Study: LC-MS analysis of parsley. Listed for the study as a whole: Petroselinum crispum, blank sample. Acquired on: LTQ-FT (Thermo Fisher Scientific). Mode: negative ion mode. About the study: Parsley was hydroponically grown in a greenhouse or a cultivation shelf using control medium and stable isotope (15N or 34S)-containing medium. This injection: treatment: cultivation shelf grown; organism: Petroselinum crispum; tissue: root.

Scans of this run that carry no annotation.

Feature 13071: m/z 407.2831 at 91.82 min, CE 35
343.307 ... 8
389.369 ... 100

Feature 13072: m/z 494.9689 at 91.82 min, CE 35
256.278 ... 7
431.046 ... 77
432.117 ... 100

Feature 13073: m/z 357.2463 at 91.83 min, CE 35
185.102 ... 4
229.214 ... 5
243.151 ... 5
269.239 ... 4
271.317 ... 7
285.341 ... 8
299.330 ... 6
313.120 ... 5
339.244 ... 100
341.280 ... 14

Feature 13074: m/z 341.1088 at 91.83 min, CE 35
112.928 ... 19
142.923 ... 14
178.923 ... 64
199.033 ... 16
279.324 ... 18
294.943 ... 20
297.220 ... 43
322.376 ... 21
323.282 ... 100
325.312 ... 37

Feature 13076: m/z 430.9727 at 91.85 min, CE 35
168.973 ... 81
231.041 ... 11
280.997 ... 100
412.740 ... 6

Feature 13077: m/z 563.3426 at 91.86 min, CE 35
253.135 ... 4
269.048 ... 100
270.073 ... 7
431.253 ... 12
443.089 ... 7
517.246 ... 39

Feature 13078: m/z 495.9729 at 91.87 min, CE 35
431.043 ... 40
432.017 ... 100
451.341 ... 5
477.415 ... 8

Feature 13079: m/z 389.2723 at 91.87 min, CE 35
371.319 ... 100
372.274 ... 13
373.338 ... 13

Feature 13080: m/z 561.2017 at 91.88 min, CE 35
351.166 ... 28
457.982 ... 44
464.911 ... 24
489.315 ... 55
493.048 ... 31
515.110 ... 100
517.231 ... 60
518.106 ... 24
525.430 ... 35
543.364 ... 56

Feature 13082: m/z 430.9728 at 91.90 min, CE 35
169.025 ... 81
231.035 ... 11
280.992 ... 100
282.074 ... 6
387.379 ... 5
399.158 ... 10
411.058 ... 6
413.015 ... 12

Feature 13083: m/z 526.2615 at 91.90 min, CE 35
246.156 ... 7
268.205 ... 9
288.255 ... 16
367.280 ... 5
394.432 ... 8
418.451 ... 18
436.396 ... 100
480.392 ... 5
508.271 ... 9
509.393 ... 40

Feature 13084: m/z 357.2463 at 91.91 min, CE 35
201.126 ... 5
271.100 ... 7
285.222 ... 7
297.306 ... 6
299.286 ... 7
313.197 ... 14
315.384 ... 10
323.290 ... 17
339.267 ... 100
341.043 ... 17

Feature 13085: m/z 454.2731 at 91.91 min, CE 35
408.335 ... 100
436.026 ... 6

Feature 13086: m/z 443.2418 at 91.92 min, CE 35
263.101 ... 32
292.857 ... 34
353.398 ... 66
387.223 ... 100
389.301 ... 40
397.180 ... 39
399.219 ... 39
407.312 ... 52
425.123 ... 96
427.390 ... 33

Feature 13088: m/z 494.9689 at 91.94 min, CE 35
431.131 ... 100

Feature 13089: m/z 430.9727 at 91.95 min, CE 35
168.895 ... 75
221.137 ... 5
231.074 ... 12
268.877 ... 4
280.994 ... 100
282.089 ... 5
399.308 ... 9
412.355 ... 6
413.174 ... 4

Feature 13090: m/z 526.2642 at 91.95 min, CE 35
285.239 ... 8
288.175 ... 17
372.070 ... 8
418.416 ... 15
436.423 ... 100
448.362 ... 11
480.211 ... 10
482.352 ... 14
508.302 ... 17
509.389 ... 90

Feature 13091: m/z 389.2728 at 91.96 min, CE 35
371.308 ... 100
372.335 ... 11
373.336 ... 15

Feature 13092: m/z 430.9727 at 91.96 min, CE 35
169.076 ... 100
221.139 ... 11
269.150 ... 14
281.106 ... 48
282.125 ... 26
341.296 ... 24
387.410 ... 22
388.288 ... 18
399.350 ... 54
416.142 ... 14

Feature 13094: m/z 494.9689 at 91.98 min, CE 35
431.066 ... 100

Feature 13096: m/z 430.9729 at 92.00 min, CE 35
168.993 ... 90
281.104 ... 100
282.020 ... 41
341.280 ... 23
355.326 ... 28
387.265 ... 31
399.334 ... 54
400.452 ... 23
413.344 ... 59
414.321 ... 21

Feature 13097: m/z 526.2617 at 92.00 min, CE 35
288.170 ... 22
366.327 ... 6
378.307 ... 14
418.452 ... 25
436.363 ... 90
480.375 ... 13
482.398 ... 8
507.621 ... 11
508.679 ... 16
509.316 ... 100

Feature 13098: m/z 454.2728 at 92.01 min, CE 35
407.452 ... 9
408.335 ... 100
436.297 ... 5

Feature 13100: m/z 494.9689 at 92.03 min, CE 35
431.001 ... 100

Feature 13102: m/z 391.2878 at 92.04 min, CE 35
327.354 ... 22
337.341 ... 8
345.129 ... 100
372.702 ... 12
373.352 ... 51
374.081 ... 7

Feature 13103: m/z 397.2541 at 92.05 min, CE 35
253.237 ... 15
313.210 ... 26
341.224 ... 26
343.342 ... 98
353.024 ... 92
353.895 ... 19
361.300 ... 37
377.394 ... 15
379.021 ... 100
380.006 ... 70

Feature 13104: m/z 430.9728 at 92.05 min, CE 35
168.902 ... 72
219.055 ... 12
269.214 ... 16
280.978 ... 100
282.004 ... 18
339.401 ... 15
399.368 ... 19
400.296 ... 24
413.135 ... 28
414.260 ... 13

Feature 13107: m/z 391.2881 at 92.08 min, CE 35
327.298 ... 17
345.212 ... 100
347.271 ... 7
373.298 ... 67

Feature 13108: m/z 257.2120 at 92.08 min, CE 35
156.927 ... 11
171.115 ... 4
173.003 ... 17
185.184 ... 9
197.106 ... 19
202.094 ... 6
211.239 ... 56
213.066 ... 35
215.273 ... 13
239.119 ... 100

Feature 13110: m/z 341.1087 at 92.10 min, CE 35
112.973 ... 20
178.967 ... 58
199.125 ... 10
257.295 ... 10
273.158 ... 13
285.089 ... 18
297.263 ... 26
322.268 ... 14
323.262 ... 100
325.256 ... 17

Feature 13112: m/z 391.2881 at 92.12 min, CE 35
327.389 ... 15
337.172 ... 9
345.177 ... 100
371.281 ... 4
373.193 ... 44

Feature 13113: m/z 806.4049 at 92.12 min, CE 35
306.032 ... 20
715.792 ... 11
728.447 ... 42
745.508 ... 9
754.602 ... 9
759.439 ... 100
760.592 ... 38
762.317 ... 94
784.802 ... 27
788.225 ... 59

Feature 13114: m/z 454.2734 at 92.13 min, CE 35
407.342 ... 6
408.344 ... 100
436.187 ... 7

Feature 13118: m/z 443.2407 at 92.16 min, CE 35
292.944 ... 22
297.276 ... 22
299.027 ... 9
381.297 ... 27
387.368 ... 100
397.103 ... 24
399.379 ... 51
407.382 ... 22
425.287 ... 53
428.376 ... 14

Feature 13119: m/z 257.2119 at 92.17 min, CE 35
173.053 ... 14
195.242 ... 14
211.092 ... 28
212.007 ... 11
213.184 ... 25
221.171 ... 26
226.940 ... 10
239.091 ... 100
240.122 ... 7
241.287 ... 28

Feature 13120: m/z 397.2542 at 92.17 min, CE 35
179.109 ... 10
307.346 ... 12
325.356 ... 20
339.858 ... 15
351.332 ... 27
353.300 ... 66
358.969 ... 19
378.957 ... 100
379.872 ... 48
395.078 ... 9

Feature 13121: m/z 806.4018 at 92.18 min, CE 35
500.363 ... 10
653.603 ... 10
719.492 ... 12
722.005 ... 10
728.554 ... 48
759.450 ... 48
760.492 ... 23
762.509 ... 100
788.663 ... 28
792.074 ... 10

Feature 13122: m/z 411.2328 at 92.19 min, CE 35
339.324 ... 100
353.248 ... 22
357.352 ... 20
365.110 ... 25
367.223 ... 58
374.118 ... 11
391.214 ... 10
392.440 ... 18
393.476 ... 25
394.186 ... 12

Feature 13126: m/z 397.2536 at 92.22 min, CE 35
206.963 ... 18
312.978 ... 16
343.232 ... 95
351.145 ... 61
353.316 ... 24
354.244 ... 21
365.233 ... 24
378.935 ... 52
379.673 ... 100
382.460 ... 32

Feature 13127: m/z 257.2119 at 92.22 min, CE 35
100.863 ... 16
128.126 ... 13
173.056 ... 15
197.101 ... 15
199.096 ... 15
211.158 ... 34
213.271 ... 85
220.897 ... 15
239.196 ... 100
242.284 ... 14

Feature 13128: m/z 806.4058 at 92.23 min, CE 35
462.085 ... 9
640.412 ... 14
728.377 ... 46
754.319 ... 13
759.424 ... 73
760.311 ... 46
762.593 ... 100
787.837 ... 13
788.561 ... 36
789.444 ... 23

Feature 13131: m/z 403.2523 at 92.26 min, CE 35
245.177 ... 14
339.265 ... 41
340.322 ... 15
341.305 ... 10
357.080 ... 36
367.069 ... 10
375.008 ... 8
385.312 ... 100
386.365 ... 9
387.314 ... 53

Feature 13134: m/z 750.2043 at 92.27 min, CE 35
315.315 ... 34
341.415 ... 51
478.329 ... 45
497.126 ... 87
628.637 ... 33
688.306 ... 100
690.281 ... 33
703.649 ... 82
705.975 ... 44
732.317 ... 70

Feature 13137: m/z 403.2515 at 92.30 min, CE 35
150.941 ... 6
219.199 ... 8
246.801 ... 5
339.371 ... 32
345.426 ... 8
357.055 ... 23
359.444 ... 18
385.467 ... 100
387.222 ... 43
387.955 ... 6

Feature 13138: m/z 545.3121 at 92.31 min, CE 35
385.471 ... 21
453.373 ... 52
471.353 ... 100
527.208 ... 5

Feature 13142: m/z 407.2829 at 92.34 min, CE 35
343.412 ... 8
389.369 ... 100

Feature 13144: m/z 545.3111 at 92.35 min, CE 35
175.011 ... 7
453.373 ... 72
465.300 ... 15
471.371 ... 100
481.057 ... 13
491.100 ... 5
501.300 ... 5
527.308 ... 8

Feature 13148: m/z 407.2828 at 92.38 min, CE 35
343.311 ... 7
389.356 ... 100

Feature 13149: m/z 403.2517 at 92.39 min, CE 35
221.181 ... 5
223.242 ... 9
339.405 ... 23
341.707 ... 8
357.096 ... 15
359.070 ... 21
366.769 ... 9
371.248 ... 12
385.372 ... 100
387.443 ... 67

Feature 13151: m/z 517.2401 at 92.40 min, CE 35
351.049 ... 28
403.189 ... 16
461.541 ... 21
463.440 ... 100
471.295 ... 47
473.147 ... 36
475.437 ... 21
499.180 ... 30
501.754 ... 20
513.348 ... 23

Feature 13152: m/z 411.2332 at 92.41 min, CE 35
339.252 ... 100
365.103 ... 9
367.157 ... 32
367.837 ... 8
375.344 ... 10
381.444 ... 9
391.301 ... 12
392.414 ... 39
393.335 ... 56
394.721 ... 26

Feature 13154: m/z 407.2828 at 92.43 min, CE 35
343.297 ... 9
389.307 ... 100

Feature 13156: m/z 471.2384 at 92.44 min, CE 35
287.202 ... 19
295.212 ... 64
311.314 ... 71
409.413 ... 89
425.000 ... 43
426.281 ... 39
427.244 ... 73
452.440 ... 36
453.315 ... 100
454.193 ... 18

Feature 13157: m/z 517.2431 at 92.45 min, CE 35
401.490 ... 18
406.399 ... 17
407.178 ... 16
454.218 ... 28
463.487 ... 100
474.801 ... 17
481.144 ... 17
489.222 ... 20
498.763 ... 29
499.662 ... 41

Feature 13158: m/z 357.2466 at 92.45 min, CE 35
185.161 ... 6
229.194 ... 6
243.162 ... 8
257.188 ... 6
299.185 ... 7
313.280 ... 10
315.350 ... 7
323.341 ... 10
339.335 ... 100
341.257 ... 23

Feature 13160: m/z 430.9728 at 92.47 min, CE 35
168.938 ... 83
231.068 ... 11
269.068 ... 9
280.995 ... 100
327.198 ... 11
340.341 ... 18
385.077 ... 14
387.265 ... 15
399.241 ... 32
412.795 ... 51

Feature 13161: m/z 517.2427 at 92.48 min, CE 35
307.763 ... 8
399.350 ... 12
454.434 ... 11
463.399 ... 100
469.944 ... 8
471.450 ... 25
473.477 ... 49
475.295 ... 28
499.154 ... 28
511.464 ... 10

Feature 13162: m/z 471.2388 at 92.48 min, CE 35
251.224 ... 22
295.282 ... 84
311.184 ... 100
355.211 ... 18
409.438 ... 85
426.387 ... 33
427.320 ... 65
435.167 ... 20
452.389 ... 14
453.372 ... 71

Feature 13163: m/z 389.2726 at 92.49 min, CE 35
343.205 ... 4
371.287 ... 100
372.349 ... 16
373.331 ... 17

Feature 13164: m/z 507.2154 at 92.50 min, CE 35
334.077 ... 17
409.420 ... 17
460.680 ... 66
461.496 ... 65
462.891 ... 57
463.501 ... 100
471.179 ... 52
479.318 ... 23
489.418 ... 58
491.504 ... 24

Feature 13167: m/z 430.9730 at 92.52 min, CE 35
168.972 ... 100
269.226 ... 25
281.110 ... 97
314.268 ... 14
356.287 ... 13
386.213 ... 24
387.377 ... 13
399.316 ... 13
413.404 ... 29
414.980 ... 13

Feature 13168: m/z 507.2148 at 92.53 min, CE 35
445.241 ... 17
460.670 ... 57
461.542 ... 16
463.389 ... 100
469.088 ... 22
471.305 ... 26
475.367 ... 13
488.709 ... 40
489.339 ... 48
491.500 ... 16

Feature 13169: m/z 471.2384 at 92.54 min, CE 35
295.348 ... 55
312.255 ... 78
410.452 ... 89
426.326 ... 46
427.381 ... 73
428.399 ... 88
436.221 ... 53
453.468 ... 58
454.239 ... 100
457.297 ... 43

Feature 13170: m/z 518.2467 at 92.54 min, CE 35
464.342 ... 22
472.072 ... 20
473.885 ... 10
475.380 ... 49
482.287 ... 16
496.670 ... 19
499.307 ... 11
500.411 ... 31
501.403 ... 100
503.557 ... 73

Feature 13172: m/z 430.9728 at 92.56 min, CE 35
169.025 ... 75
218.939 ... 13
269.201 ... 30
281.008 ... 100
283.198 ... 16
387.168 ... 37
399.311 ... 20
411.052 ... 19
412.275 ... 26
413.152 ... 47

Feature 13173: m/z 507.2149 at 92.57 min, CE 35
388.372 ... 15
393.373 ... 10
434.917 ... 24
445.249 ... 10
460.684 ... 14
463.199 ... 100
469.346 ... 14
471.362 ... 14
479.129 ... 27
489.096 ... 36

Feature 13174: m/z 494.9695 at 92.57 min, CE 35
431.048 ... 100

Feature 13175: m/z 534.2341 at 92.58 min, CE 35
279.301 ... 36
439.245 ... 27
453.150 ... 17
462.229 ... 18
471.533 ... 29
490.376 ... 38
496.187 ... 41
498.367 ... 30
499.554 ... 31
517.217 ... 100

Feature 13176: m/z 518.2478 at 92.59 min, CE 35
430.296 ... 14
458.141 ... 15
461.242 ... 12
471.805 ... 15
474.865 ... 42
475.502 ... 26
482.163 ... 25
500.422 ... 77
501.538 ... 100
503.380 ... 40

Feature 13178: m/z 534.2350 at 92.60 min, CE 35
245.123 ... 21
279.113 ... 16
355.176 ... 14
453.122 ... 14
461.851 ... 15
496.362 ... 66
498.191 ... 100
515.919 ... 93
516.585 ... 32
517.541 ... 38

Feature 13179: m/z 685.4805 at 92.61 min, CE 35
279.334 ... 100
423.389 ... 15
667.566 ... 6

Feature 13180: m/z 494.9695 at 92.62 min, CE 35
430.998 ... 100
456.282 ... 5
477.339 ... 4

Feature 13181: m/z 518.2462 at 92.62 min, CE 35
455.382 ... 11
464.310 ... 32
475.383 ... 42
482.201 ... 15
496.985 ... 14
500.022 ... 32
500.895 ... 27
501.529 ... 100
503.442 ... 63
504.541 ... 11

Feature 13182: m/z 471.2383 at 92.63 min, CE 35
295.360 ... 36
296.294 ... 65
311.256 ... 25
312.344 ... 51
410.367 ... 60
427.327 ... 19
428.165 ... 49
434.457 ... 26
453.341 ... 21
454.279 ... 100

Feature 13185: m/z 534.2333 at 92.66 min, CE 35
244.894 ... 31
343.406 ... 17
370.878 ... 22
489.839 ... 23
496.118 ... 100
497.218 ... 19
498.229 ... 78
516.158 ... 83
516.849 ... 24
518.553 ... 42

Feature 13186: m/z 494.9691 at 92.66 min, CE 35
431.107 ... 100
477.187 ... 7

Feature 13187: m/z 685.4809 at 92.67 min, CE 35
279.199 ... 100
405.232 ... 4
423.416 ... 16
625.313 ... 4

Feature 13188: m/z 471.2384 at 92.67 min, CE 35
205.058 ... 32
295.134 ... 96
296.121 ... 62
312.276 ... 71
409.314 ... 53
410.336 ... 93
436.182 ... 72
453.435 ... 72
454.402 ... 100
457.361 ... 46

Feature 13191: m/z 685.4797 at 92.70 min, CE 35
255.276 ... 38
279.303 ... 100
423.341 ... 23
667.534 ... 9
668.648 ... 9

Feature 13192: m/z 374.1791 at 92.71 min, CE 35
218.047 ... 6
284.325 ... 45
289.328 ... 6
296.314 ... 5
302.271 ... 13
330.217 ... 42
355.291 ... 71
356.264 ... 100
357.878 ... 8

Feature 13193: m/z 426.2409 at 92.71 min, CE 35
243.214 ... 41
286.178 ... 100
287.349 ... 5
381.363 ... 5
398.237 ... 5
407.361 ... 4

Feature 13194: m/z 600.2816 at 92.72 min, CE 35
341.241 ... 26
519.027 ... 30
545.802 ... 33
554.234 ... 100
554.870 ... 49
564.267 ... 73
580.137 ... 45
581.816 ... 94
582.742 ... 79
585.262 ... 36

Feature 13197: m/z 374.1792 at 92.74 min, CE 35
256.153 ... 8
268.306 ... 6
284.273 ... 22
302.363 ... 13
330.201 ... 35
346.423 ... 10
352.080 ... 6
355.331 ... 100
356.349 ... 48
357.204 ... 15

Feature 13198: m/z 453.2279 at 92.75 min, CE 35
287.218 ... 4
407.335 ... 100
409.333 ... 7
435.367 ... 11

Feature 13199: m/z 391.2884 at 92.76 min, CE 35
327.355 ... 13
337.322 ... 10
345.257 ... 100
373.426 ... 64
374.463 ... 9
375.359 ... 5

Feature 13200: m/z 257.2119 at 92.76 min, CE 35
128.081 ... 16
172.799 ... 13
186.104 ... 24
202.898 ... 12
211.223 ... 67
213.053 ... 58
214.750 ... 9
229.082 ... 21
239.094 ... 100
240.010 ... 24

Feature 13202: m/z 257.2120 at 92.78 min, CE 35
166.056 ... 15
168.924 ... 13
173.145 ... 34
186.089 ... 45
211.233 ... 36
212.905 ... 100
221.219 ... 27
237.033 ... 17
239.163 ... 87
239.775 ... 21

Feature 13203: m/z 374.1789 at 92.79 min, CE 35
229.984 ... 8
284.328 ... 25
314.141 ... 6
329.131 ... 8
330.208 ... 36
338.189 ... 8
355.364 ... 100
356.380 ... 68
357.249 ... 13
358.265 ... 6

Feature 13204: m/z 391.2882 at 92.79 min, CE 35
327.397 ... 22
337.244 ... 7
345.299 ... 100
347.098 ... 9
355.249 ... 5
373.422 ... 55
374.380 ... 9
375.347 ... 7

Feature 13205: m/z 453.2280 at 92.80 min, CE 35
407.331 ... 100
409.251 ... 6
435.191 ... 9

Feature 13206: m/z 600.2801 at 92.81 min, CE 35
269.195 ... 32
397.270 ... 32
530.513 ... 28
545.988 ... 21
554.459 ... 48
555.834 ... 69
557.832 ... 26
564.303 ... 42
581.647 ... 78
582.455 ... 100

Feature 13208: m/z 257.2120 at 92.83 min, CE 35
111.009 ... 5
129.001 ... 5
173.071 ... 15
179.058 ... 5
185.987 ... 7
189.148 ... 5
211.261 ... 100
221.078 ... 11
239.203 ... 48
241.255 ... 14

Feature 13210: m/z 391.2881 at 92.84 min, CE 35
337.250 ... 7
345.292 ... 100
347.308 ... 5
373.354 ... 45
374.287 ... 6
375.240 ... 9

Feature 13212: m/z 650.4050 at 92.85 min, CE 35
215.059 ... 100
255.304 ... 56
394.116 ... 14
411.858 ... 8
452.387 ... 35
520.656 ... 21
587.646 ... 9
594.618 ... 19
606.279 ... 75
614.381 ... 12

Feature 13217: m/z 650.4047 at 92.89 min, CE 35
215.168 ... 100
270.162 ... 10
452.337 ... 76
582.483 ... 8
586.091 ... 9
586.907 ... 8
594.471 ... 8
606.202 ... 33
622.632 ... 14
631.997 ... 21

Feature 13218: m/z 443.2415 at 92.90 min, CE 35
259.242 ... 27
277.079 ... 17
293.143 ... 46
355.378 ... 26
387.346 ... 88
388.305 ... 19
389.289 ... 33
399.482 ... 48
407.381 ... 81
425.186 ... 100

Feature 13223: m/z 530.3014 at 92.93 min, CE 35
480.364 ... 100
494.421 ... 5
511.437 ... 14
512.381 ... 14
516.713 ... 4

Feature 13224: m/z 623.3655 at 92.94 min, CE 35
287.208 ... 7
480.477 ... 100
503.001 ... 11
544.956 ... 8
547.369 ... 9
576.869 ... 17
579.216 ... 31
593.133 ... 7
604.480 ... 15
605.718 ... 20

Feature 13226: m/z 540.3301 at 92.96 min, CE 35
480.364 ... 100

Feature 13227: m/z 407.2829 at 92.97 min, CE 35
343.381 ... 9
389.373 ... 100

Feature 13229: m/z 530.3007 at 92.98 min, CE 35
240.932 ... 5
480.399 ... 100
511.721 ... 6

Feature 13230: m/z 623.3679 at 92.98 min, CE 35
440.435 ... 5
480.408 ... 100
490.077 ... 6
502.996 ... 4
533.719 ... 4
537.777 ... 8
577.153 ... 5
579.546 ... 20
604.956 ... 11
605.589 ... 12

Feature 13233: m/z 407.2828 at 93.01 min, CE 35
343.403 ... 9
389.360 ... 100

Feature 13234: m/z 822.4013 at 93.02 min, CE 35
468.414 ... 18
512.299 ... 29
564.386 ... 100
600.580 ... 14
726.387 ... 40
744.396 ... 38
760.459 ... 17
777.849 ... 17
778.645 ... 33
804.478 ... 49

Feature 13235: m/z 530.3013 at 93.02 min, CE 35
480.397 ... 100
484.384 ... 4
494.150 ... 14
512.116 ... 12

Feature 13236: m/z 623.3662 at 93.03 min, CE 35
468.384 ... 8
480.495 ... 100
503.031 ... 9
564.497 ... 5
579.465 ... 5
605.279 ... 10
607.870 ... 7
613.439 ... 6

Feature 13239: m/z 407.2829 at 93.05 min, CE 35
343.389 ... 9
389.331 ... 100

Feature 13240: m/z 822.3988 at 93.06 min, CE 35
468.446 ... 17
512.440 ... 19
564.297 ... 100
618.710 ... 17
648.166 ... 20
726.618 ... 50
744.332 ... 64
778.256 ... 37
786.567 ... 16
804.146 ... 45

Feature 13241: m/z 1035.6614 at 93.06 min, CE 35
704.489 ... 38
705.164 ... 51
1014.320 ... 92
1016.287 ... 100

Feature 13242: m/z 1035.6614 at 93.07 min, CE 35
651.689 ... 40
753.331 ... 98
780.008 ... 32
798.922 ... 23
812.390 ... 23
831.391 ... 35
1016.043 ... 100
1017.106 ... 43
1019.445 ... 53

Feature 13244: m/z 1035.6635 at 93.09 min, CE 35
539.488 ... 34
551.351 ... 11
675.365 ... 28
750.745 ... 19
785.147 ... 33
871.828 ... 31
902.249 ... 100
1017.426 ... 47

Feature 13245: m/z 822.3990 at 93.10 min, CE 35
517.567 ... 17
564.290 ... 70
682.624 ... 17
700.286 ... 21
726.581 ... 79
744.348 ... 34
760.356 ... 33
778.461 ... 100
803.482 ... 16
804.361 ... 44

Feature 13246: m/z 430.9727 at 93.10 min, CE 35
168.936 ... 100
200.139 ... 16
281.107 ... 69
339.360 ... 34
340.350 ... 19
384.713 ... 16
386.972 ... 30
390.818 ... 15
412.265 ... 33
413.211 ... 67

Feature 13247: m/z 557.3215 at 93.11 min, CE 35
355.261 ... 26
357.066 ... 17
402.291 ... 19
480.506 ... 100
493.439 ... 31
498.312 ... 20
513.465 ... 64
539.296 ... 33
540.136 ... 45
555.126 ... 22

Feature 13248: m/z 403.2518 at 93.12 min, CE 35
323.286 ... 15
339.302 ... 55
357.240 ... 18
359.206 ... 24
367.083 ... 15
368.651 ... 9
371.268 ... 8
385.170 ... 100
385.997 ... 7
387.398 ... 57

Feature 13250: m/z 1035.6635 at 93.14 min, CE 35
480.524 ... 79
483.351 ... 29
637.473 ... 38
749.460 ... 20
760.405 ... 20
821.625 ... 22
999.574 ... 47
1017.708 ... 100

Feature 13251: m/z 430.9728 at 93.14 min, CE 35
168.961 ... 93
230.951 ... 22
269.138 ... 18
280.933 ... 100
313.288 ... 20
334.772 ... 28
386.828 ... 35
411.143 ... 17
413.371 ... 35
415.966 ... 39

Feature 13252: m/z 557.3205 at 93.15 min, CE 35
227.272 ... 9
391.446 ... 8
480.318 ... 100
494.560 ... 17
495.815 ... 13
498.527 ... 6
513.544 ... 10
539.066 ... 28
541.110 ... 9
542.075 ... 12
